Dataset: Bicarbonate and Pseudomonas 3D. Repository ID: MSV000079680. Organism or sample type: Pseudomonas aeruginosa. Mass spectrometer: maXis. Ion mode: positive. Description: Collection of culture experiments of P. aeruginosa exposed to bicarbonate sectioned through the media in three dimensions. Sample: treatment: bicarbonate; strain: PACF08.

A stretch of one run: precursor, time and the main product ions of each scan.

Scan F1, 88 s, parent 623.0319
m/z  Height
540.017  10000
623.037  8190
482.668  7715
136.065  7045
558.020  6475
115.017  6190
541.142  6000
346.803  5715
425.879  5620
299.159  5525
376.871  5525
393.978  5430
371.109  5142
204.097  5047
294.839  5047
599.511  5047
402.483  4953
331.951  4855
540.060  4760
413.983  4475
476.027  4380
544.086  4380

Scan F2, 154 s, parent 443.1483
m/z  Height
233.069  10000
234.068  2025
136.058  1302
305.105  1222
213.204  1141
225.100  1110
114.057  1093
187.074  1061
114.104  1029
220.097  1029
340.179  1013
112.050  948
155.072  948
156.086  948
196.931  933
147.077  916
404.255  916
111.054  900
243.120  900
255.234  900
351.188  900
154.124  852

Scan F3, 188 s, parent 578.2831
m/z  Height
231.098  10000
136.075  2164
232.099  2150
394.154  1740
337.205  1593
395.163  1375
578.283  1331
540.943  1316
399.299  1169
262.062  1155
531.397  1082
286.146  1053
330.327  994
447.699  980
137.092  965
523.326  965
200.056  936
186.067  921
376.227  921
303.171  877
466.276  877
126.059  862

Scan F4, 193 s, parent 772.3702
m/z  Height
358.194  10000
772.373  8203
183.148  4065
512.234  3621
211.145  3599
359.199  2781
625.315  2734
754.373  2734
399.159  2150
261.151  1986
51.902  1776
227.102  1776
302.098  1776
691.879  1729
86.097  1682
754.994  1682
215.833  1565
302.171  1542
472.227  1542
508.661  1495
399.231  1449
360.205  1426

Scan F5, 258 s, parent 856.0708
m/z  Height
217.119  10000
241.039  1788
835.405  1647
80.946  1624
277.170  1553
736.728  1482
118.089  1436
554.915  1436
120.079  1388
544.805  1365
576.415  1365
277.149  1342
758.188  1342
204.097  1200
572.313  1153
624.902  1153
330.208  1129
736.814  1129
799.394  1129
735.698  1106
249.157  1059
646.795  1059

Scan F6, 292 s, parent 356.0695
m/z  Height
207.055  10000
253.046  4875
273.055  4075
255.045  2881
208.058  2839
237.033  2839
179.061  2407
219.025  1852
136.938  1831
225.066  1564
269.016  1564
207.133  1543
320.047  1461
238.043  1440
317.046  1420
253.013  1378
298.142  1378
180.064  1338
192.107  1338
244.045  1296
219.134  1276
181.078  1255

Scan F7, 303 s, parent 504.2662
m/z  Height
504.262  10000
442.258  1649
358.655  1541
305.192  1497
284.913  1475
431.120  1432
486.248  1432
337.252  1388
131.084  1279
172.065  1279
502.225  1259
275.243  1237
488.296  1237
209.097  1215
234.044  1215
279.191  1215
265.154  1193
306.836  1193
130.069  1171
461.189  1085
468.253  1063
424.255  1041

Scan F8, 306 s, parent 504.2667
m/z  Height
504.261  10000
486.268  2722
487.273  2089
50.013  1831
263.077  1714
86.097  1643
99.055  1620
278.077  1526
389.666  1503
439.131  1478
178.895  1455
262.078  1385
360.155  1385
413.107  1338
424.256  1315
282.139  1292
399.173  1267
254.980  1244
273.936  1244
301.137  1244
428.216  1221
498.580  1221

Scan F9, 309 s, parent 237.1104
m/z  Height
194.085  10000
193.078  3481
195.098  1572
180.069  1395
194.135  1343
168.083  1272
134.060  1131
149.100  1113
117.072  1096
225.070  1096
96.020  989
166.066  972
207.051  919
154.070  901
150.106  883
224.105  883
170.909  865
135.086  848
167.075  831
119.085  795
169.074  795
222.122  795

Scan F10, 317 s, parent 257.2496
m/z  Height
184.076  10000
198.091  5059
159.070  3723
158.061  3279
188.074  2764
183.073  2693
146.063  2505
199.098  1991
225.106  1826
187.077  1639
165.056  1593
77.040  1569
127.053  1545
178.983  1522
186.088  1522
175.071  1499
197.082  1499
115.051  1476
192.005  1476
177.047  1451
143.072  1405
130.064  1382

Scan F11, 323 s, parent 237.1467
m/z  Height
194.084  10000
193.076  5933
179.059  2869
180.069  2206
168.078  2163
192.070  2013
150.084  1713
181.074  1606
198.096  1606
105.032  1221
132.070  1221
140.052  1221
143.069  1199
166.065  1199
207.057  1199
136.089  1135
136.929  1113
170.058  1113
127.011  1071
154.048  1071
167.073  1071
96.027  1049

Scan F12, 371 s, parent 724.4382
m/z  Height
437.195  10000
438.195  5063
453.167  1407
476.070  1165
633.263  1100
280.908  1068
313.322  955
374.198  939
338.114  874
355.226  874
414.822  874
425.214  858
525.074  858
307.045  842
426.346  842
485.161  842
647.311  825
691.451  825
299.162  809
548.812  809
663.462  809
455.185  793

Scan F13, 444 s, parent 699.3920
m/z  Height
699.390  10000
407.280  3528
315.106  2891
503.243  1963
408.282  1554
184.073  1456
211.130  1143
504.261  1111
553.328  939
605.421  777
559.043  734
129.062  723
155.135  723
389.383  723
273.068  712
137.141  701
566.536  701
371.180  690
153.132  679
215.057  679
217.838  679
393.162  679

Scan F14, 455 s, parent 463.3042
m/z  Height
463.304  10000
80.950  1831
207.150  1625
185.049  1442
141.053  1396
337.176  1396
215.095  1373
392.193  1350
111.037  1305
147.114  1282
183.099  1259
326.143  1259
379.248  1259
206.050  1213
270.251  1190
321.186  1190
253.143  1121
113.057  1099
341.280  1099
297.165  1075
399.327  1075
420.331  1075

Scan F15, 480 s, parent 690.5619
m/z  Height
392.314  10000
321.242  2952
393.319  1807
239.252  1355
551.503  1340
476.301  1310
163.917  1220
347.254  1160
196.101  1085
318.254  1085
359.234  1039
389.258  1009
123.121  994
421.314  994
327.238  949
93.067  903
184.074  903
419.243  903
86.096  889
321.199  889
322.248  889
324.182  873

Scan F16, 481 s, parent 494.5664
m/z  Height
494.565  10000
184.077  1270
403.806  1270
321.247  1252
125.030  1216
492.540  1216
291.226  1145
338.243  1145
384.317  1127
303.116  1109
322.170  1074
337.976  1055
208.072  1020
221.086  1020
301.153  1020
242.284  1002
261.207  1002
209.120  984
371.286  984
111.077  966
135.088  966
240.268  966

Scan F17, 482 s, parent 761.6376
m/z  Height
184.074  10000
392.314  6592
393.314  3013
347.254  2249
393.266  1943
164.929  1855
153.129  1572
364.264  1528
189.146  1462
405.308  1398
380.244  1376
434.098  1376
666.645  1376
425.170  1354
453.168  1332
307.980  1310
437.318  1310
597.465  1310
405.276  1288
394.326  1266
587.488  1266
169.064  1245

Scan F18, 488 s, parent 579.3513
m/z  Height
579.349  10000
301.138  2749
576.415  2578
227.115  1692
224.013  1628
321.238  1628
318.172  1606
269.127  1522
352.139  1522
576.477  1501
435.374  1438
282.172  1416
286.305  1395
417.454  1395
279.102  1332
308.091  1332
162.910  1311
450.813  1311
267.080  1289
336.227  1268
548.360  1268
173.083  1248

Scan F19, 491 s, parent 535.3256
m/z  Height
535.323  10000
264.270  3564
532.334  1636
532.394  1636
251.157  1426
253.136  1383
502.814  1383
258.097  1342
104.060  1279
351.274  1279
407.250  1279
245.232  1216
107.085  1195
486.396  1153
232.124  1132
457.327  1132
195.050  1111
328.231  1090
409.192  1090
489.293  1090
167.077  1069
372.289  1069

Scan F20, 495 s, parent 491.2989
m/z  Height
491.299  10000
413.323  3560
361.303  1920
253.779  1616
129.071  1522
44.999  1405
234.233  1382
249.142  1382
286.829  1311
378.200  1311
392.209  1311
267.278  1241
111.121  1218
197.098  1194
489.314  1171
239.123  1147
347.199  1124
320.136  1100
128.956  1077
267.194  1054
208.135  1030
226.139  1030

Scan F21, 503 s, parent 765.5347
m/z  Height
765.538  10000
184.075  3315
185.078  1752
505.375  1649
301.108  1276
186.079  1088
317.134  1088
360.872  1071
465.187  1038
503.376  1038
444.316  1021
320.054  986
393.312  986
432.323  986
592.422  969
164.931  952
354.777  952
599.215  936
393.213  919
393.911  919
123.117  901
371.262  901

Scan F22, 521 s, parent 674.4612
m/z  Height
267.122  10000
323.186  8667
471.236  4880
319.263  4661
375.286  3665
379.280  3486
184.077  3347
433.186  3208
268.126  3088
527.300  2969
319.221  2549
321.238  2091
415.178  2052
95.083  1873
361.269  1772
350.260  1733
324.191  1693
380.281  1674
545.310  1633
309.132  1573
529.300  1514
304.304  1454

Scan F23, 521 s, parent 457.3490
m/z  Height
457.351  10000
133.070  1346
158.103  1250
343.214  1154
398.417  1089
171.031  1058
145.045  1042
96.090  1025
121.111  1010
372.258  1010
184.892  978
96.924  961
301.136  961
455.383  945
189.004  930
151.114  897
413.279  897
308.325  881
422.354  881
321.236  865
370.210  865
441.125  865

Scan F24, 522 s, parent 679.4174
m/z  Height
679.414  10000
321.240  8467
379.283  6328
380.283  4912
184.073  3826
325.208  2117
322.244  1844
326.216  1805
323.221  1650
351.254  1378
366.345  1378
536.504  1359
364.950  1321
401.199  1301
244.815  1282
121.043  1262
204.151  1262
302.839  1243
319.259  1223
376.288  1223
161.167  1204
294.887  1204

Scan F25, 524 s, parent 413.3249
m/z  Height
413.324  10000
153.055  1765
155.148  1426
411.465  1307
259.253  1290
111.048  1223
137.087  1171
375.333  1171
93.068  1121
231.963  1121
241.981  1121
240.142  1104
347.258  1104
95.085  1069
135.117  984
137.134  968
295.174  951
139.105  934
175.082  934
211.128  934
371.212  934
373.295  934

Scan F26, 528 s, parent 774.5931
m/z  Height
184.073  10000
133.085  3831
774.596  3481
177.110  1934
86.099  1824
155.182  1786
731.198  1658
633.587  1528
127.152  1326
423.323  1234
140.064  1215
284.213  1215
342.184  1179
255.088  1160
421.342  1160
300.784  1142
511.233  1142
282.864  1105
483.381  1086
327.195  1068
172.091  1031
239.117  1013

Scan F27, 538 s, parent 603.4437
m/z  Height
603.444  10000
92.971  1101
165.138  1025
378.269  935
175.089  905
223.059  905
263.193  905
238.128  860
390.195  860
131.078  845
244.852  814
341.206  814
354.837  814
372.250  814
182.991  784
247.044  784
303.229  784
359.254  784
443.319  784
194.107  769
286.839  769
540.452  769

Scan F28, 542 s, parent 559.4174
m/z  Height
559.417  10000
517.328  2107
243.080  1674
265.935  1488
415.276  1405
249.070  1343
217.173  1322
133.085  1301
169.048  1281
248.227  1260
333.245  1260
150.062  1240
151.077  1240
165.795  1219
373.310  1198
434.392  1198
356.070  1178
391.292  1136
484.855  1136
125.094  1116
165.084  1095
363.168  1095

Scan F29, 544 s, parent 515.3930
m/z  Height
515.391  10000
389.309  1256
220.130  1224
469.097  1224
512.566  1208
149.061  1160
234.078  1143
179.087  1063
463.106  1063
263.200  1014
261.181  999
256.269  982
302.130  982
263.167  966
281.942  966
175.153  950
183.067  950
224.138  950
425.194  950
196.134  934
344.191  934
293.210  918

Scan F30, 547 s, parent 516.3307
m/z  Height
516.331  10000
257.244  4109
344.180  3013
202.122  2896
248.130  2446
123.118  2368
404.209  2152
266.140  2054
258.252  2015
239.231  1761
275.257  1761
456.307  1722
457.304  1644
149.063  1566
350.319  1566
95.087  1487
121.107  1487
355.249  1448
220.136  1428
152.994  1389
89.059  1350
91.050  1331

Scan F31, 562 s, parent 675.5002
m/z  Height
675.500  10000
349.269  1285
404.307  1115
385.268  1099
139.028  1083
379.272  1068
126.063  991
333.318  991
293.210  959
395.333  959
95.089  944
180.911  944
267.158  944
363.284  944
417.216  913
381.302  883
673.513  883
146.067  867
183.131  867
603.460  867
323.241  851
340.263  851

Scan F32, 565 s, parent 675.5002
m/z  Height
675.495  10000
377.277  1888
240.123  1689
271.173  1666
335.216  1644
247.129  1622
270.875  1578
394.377  1511
582.876  1511
249.176  1466
489.008  1400
401.184  1378
405.263  1378
477.351  1378
311.205  1355
169.041  1333
209.117  1311
309.170  1311
359.292  1311
385.272  1311
349.228  1289
415.191  1289

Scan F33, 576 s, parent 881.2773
m/z  Height
471.105  10000
473.102  9805
472.106  2441
474.105  2139
476.095  654
475.100  488
467.745  464
172.116  405
288.034  400
473.502  386
473.961  347
305.984  337
712.491  337
184.076  327
603.650  327
189.860  322
234.084  308
473.178  303
391.249  298
249.126  293
305.101  293
377.110  288

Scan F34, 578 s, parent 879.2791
m/z  Height
471.105  10000
473.103  7075
472.110  2363
474.106  1398
475.095  1320
286.035  1199
296.230  582
471.190  497
173.117  475
184.071  475
270.025  440
286.917  440
531.690  440
576.510  440
875.577  440
395.159  433
453.738  433
537.246  433
693.648  433
536.320  426
262.085  419
443.189  419

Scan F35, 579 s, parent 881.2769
m/z  Height
471.103  10000
473.101  4858
305.978  2025
475.101  1823
472.109  1497
474.109  1125
288.034  978
471.179  934
527.294  922
116.057  911
172.115  810
483.560  810
276.967  731
581.233  731
621.652  720
641.508  720
330.334  709
538.191  698
436.835  686
296.028  675
177.166  663
473.152  663

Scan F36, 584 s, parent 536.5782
m/z  Height
536.576  10000
264.270  1565
533.377  1565
282.284  1355
131.035  1242
284.296  1226
534.447  1194
381.272  1177
462.250  1113
163.144  1097
184.077  1081
150.143  1064
228.128  1064
151.141  1032
97.100  1016
139.110  1016
468.391  1000
260.161  984
185.130  968
283.292  968
215.060  952
239.120  952

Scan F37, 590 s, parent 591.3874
m/z  Height
591.386  10000
184.078  2639
588.464  2404
479.256  2189
293.209  2061
480.267  1996
507.268  1696
589.426  1609
479.320  1566
545.390  1481
182.083  1438
168.075  1395
192.055  1395
571.334  1395
233.106  1309
329.172  1288
124.089  1266
462.361  1266
211.169  1245
231.050  1245
323.184  1245
589.854  1245

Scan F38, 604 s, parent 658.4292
m/z  Height
658.425  10000
546.305  2585
598.416  2291
274.142  1836
292.155  1688
321.277  1688
275.147  1454
319.298  1410
246.149  1395
228.139  1307
321.241  1307
291.230  1101
322.287  1086
123.119  1072
291.202  1057
487.298  1057
227.130  1013
257.076  1013
202.156  999
374.154  999
434.234  984
191.075  969

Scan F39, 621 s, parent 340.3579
m/z  Height
340.357  10000
88.077  3188
107.088  2240
109.073  1348
338.346  1329
95.089  1311
299.159  1293
107.062  1276
125.098  1276
130.130  1276
253.155  1276
121.102  1257
173.078  1238
219.119  1238
58.898  1202
184.076  1184
294.232  1184
214.093  1166
147.063  1075
190.129  1057
268.293  1057
312.226  1057

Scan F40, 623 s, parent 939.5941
m/z  Height
939.592  10000
528.299  1725
694.362  1400
638.299  1176
637.299  1108
935.642  1075
581.236  1064
472.240  1041
416.186  1030
527.303  1030
750.427  762
473.256  728
900.598  728
311.292  717
415.185  706
163.113  683
529.307  660
807.497  638
551.087  616
376.316  605
731.413  582
563.224  571

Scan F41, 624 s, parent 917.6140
m/z  Height
471.239  10000
415.177  8301
527.300  7964
581.239  6323
637.302  5103
528.301  4521
582.242  4041
693.365  3633
675.350  3562
694.366  2776
731.414  2776
563.228  2355
472.244  2195
732.421  1948
639.435  1816
676.357  1802
619.289  1686
677.359  1454
750.424  1439
620.292  1351
312.282  1279
899.597  1235

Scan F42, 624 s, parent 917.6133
m/z  Height
527.300  10000
415.176  9263
471.236  6387
637.303  5376
581.242  5156
749.426  4126
416.186  3801
675.349  3613
472.238  3408
620.290  3152
694.366  3135
528.307  2671
638.300  2500
619.302  2449
731.414  2380
563.226  1986
693.371  1969
750.423  1798
732.420  1489
676.363  1301
677.370  1301
582.247  1216

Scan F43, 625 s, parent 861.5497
m/z  Height
415.173  10000
471.233  8960
527.304  7021
528.310  5234
675.354  5161
619.294  4417
637.293  4392
416.181  4194
219.177  3425
472.236  3301
581.234  3176
639.300  3127
732.413  3101
638.306  3076
582.233  2407
675.631  1985
113.133  1936
731.451  1936
581.921  1761
135.100  1737
625.871  1737
470.199  1663

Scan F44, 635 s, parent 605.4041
m/z  Height
605.402  10000
493.273  2722
225.080  1993
433.259  1591
314.273  1122
545.378  1002
546.379  969
189.059  893
603.492  828
166.107  806
557.512  795
207.066  773
124.082  762
142.099  741
379.360  730
179.065  708
145.129  697
180.072  697
570.541  686
289.025  676
558.447  654
312.317  643

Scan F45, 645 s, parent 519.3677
m/z  Height
519.366  10000
407.241  4238
480.511  3755
517.424  2527
517.373  1558
124.085  1401
473.408  1281
172.115  1246
241.057  1211
125.063  1177
165.128  1142
475.380  1124
151.150  1090
328.041  1090
309.314  1072
101.069  1055
163.108  1055
139.110  1038
176.072  1021
517.471  1021
415.402  1003
471.421  1003

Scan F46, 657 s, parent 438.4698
m/z  Height
438.471  10000
242.258  2200
97.053  1837
196.001  1587
321.339  1565
213.111  1542
174.144  1428
221.184  1428
379.353  1428
99.045  1383
263.290  1383
149.029  1361
183.131  1338
270.284  1338
395.471  1338
83.007  1315
214.217  1315
95.087  1293
99.082  1293
130.103  1293
200.236  1293
391.229  1293

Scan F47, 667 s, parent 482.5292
m/z  Height
482.528  10000
480.549  4766
480.512  3528
254.282  2871
464.515  1708
256.266  1559
226.254  1139
130.158  941
282.317  941
154.126  854
286.309  854
189.165  842
230.245  842
434.031  817
171.075  804
344.338  792
253.303  779
445.326  779
324.299  767
361.336  767
130.085  755
172.115  755

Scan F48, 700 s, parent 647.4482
m/z  Height
647.448  10000
264.266  4106
645.503  2122
423.201  2063
535.323  1886
511.178  1611
593.374  1473
327.235  1376
645.563  1356
282.280  1335
381.267  1335
529.546  1316
537.313  1316
150.101  1277
229.105  1277
230.126  1277
191.147  1238
315.041  1199
644.708  1199
515.398  1179
398.234  1159
600.469  1159

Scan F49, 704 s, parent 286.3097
m/z  Height
175.064  10000
186.056  3757
146.061  3003
188.071  2375
147.072  1727
230.117  1685
176.066  1663
107.062  1620
238.094  1620
269.094  1598
119.076  1577
226.094  1555
175.089  1339
196.047  1339
103.061  1296
202.077  1274
199.112  1252
231.125  1252
157.067  1210
92.064  1188
145.102  1166
177.126  1166

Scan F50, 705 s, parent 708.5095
m/z  Height
663.451  10000
607.387  9854
551.331  9395
495.264  4548
608.389  3618
552.329  3428
664.456  3147
184.075  2009
665.460  1699
553.330  1521
609.396  1152
551.402  1137
708.515  1093
328.137  945
161.088  931
439.206  916
607.463  916
649.461  901
433.335  886
645.602  886
219.116  857
299.089  857

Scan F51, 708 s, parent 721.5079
m/z  Height
685.439  10000
551.330  4138
663.449  3062
495.260  2306
578.523  2219
607.386  2219
719.665  1788
357.286  1681
275.224  1594
577.514  1594
579.526  1573
96.941  1552
686.445  1552
91.051  1509
135.123  1337
293.053  1293
183.080  1229
556.888  1229
640.945  1229
321.097  1207
352.952  1185
339.153  1164

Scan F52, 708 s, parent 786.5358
m/z  Height
124.088  10000
184.074  4712
125.080  4226
663.446  2257
784.565  2190
664.441  1770
783.708  1637
123.094  1593
105.073  1571
575.590  1460
97.100  1394
125.112  1350
146.986  1261
265.089  1261
481.302  1217
784.496  1217
421.235  1172
515.196  1172
607.404  1172
347.254  1151
335.215  1129
782.544  1129

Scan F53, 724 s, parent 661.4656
m/z  Height
661.465  10000
225.072  3137
549.341  2198
495.274  1195
243.085  1152
607.399  1046
489.346  1014
601.448  982
622.887  982
552.341  939
550.348  907
371.196  886
177.116  864
161.063  843
179.080  833
602.472  779
659.517  779
291.234  737
445.406  737
223.065  662
517.880  651
89.061  630

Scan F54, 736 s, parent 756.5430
m/z  Height
756.536  10000
320.149  2932
184.074  2236
696.506  1603
321.152  1371
146.980  1350
98.982  1287
702.593  1287
754.630  1266
349.105  1202
118.940  1182
582.396  1182
273.229  1160
644.442  1160
644.634  1160
368.136  1140
533.241  1140
605.346  1140
700.897  1118
90.977  1097
227.202  1097
343.085  1097

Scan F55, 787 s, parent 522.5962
m/z  Height
522.596  10000
520.578  760
417.234  500
120.986  490
288.923  408
124.087  393
94.074  362
234.129  352
91.054  347
184.071  347
467.315  347
176.991  337
143.122  327
455.161  321
153.131  311
199.006  311
214.908  311
357.124  311
427.348  311
465.525  306
435.253  301
521.090  291

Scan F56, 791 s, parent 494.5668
m/z  Height
494.567  10000
270.320  865
121.098  640
101.966  545
224.018  502
272.266  487
254.286  480
268.068  480
124.963  465
182.986  465
226.059  458
327.167  458
218.831  451
101.071  422
249.823  422
365.688  422
156.035  414
206.890  414
185.899  407
289.803  407
454.217  407
144.118  385

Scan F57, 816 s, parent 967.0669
m/z  Height
922.006  10000
923.011  3999
923.997  2217
750.332  1831
241.922  1735
800.906  1711
817.275  1542
778.474  1494
146.074  1445
158.926  1422
188.051  1373
266.908  1326
473.195  1326
874.154  1326
874.236  1326
110.072  1301
248.900  1277
921.742  1229
298.880  1180
252.896  1157
365.163  1157
789.801  1157

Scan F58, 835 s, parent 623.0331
m/z  Height
540.003  10000
393.051  6067
579.770  5098
446.850  4259
505.769  4001
466.868  3873
270.920  3807
393.976  3807
478.789  3807
489.746  3678
475.415  3614
440.169  3550
244.125  3420
558.084  3356
424.751  3292
467.809  3292
532.932  3292
181.114  3162
353.946  3034
375.179  3034
516.749  2970
316.179  2904
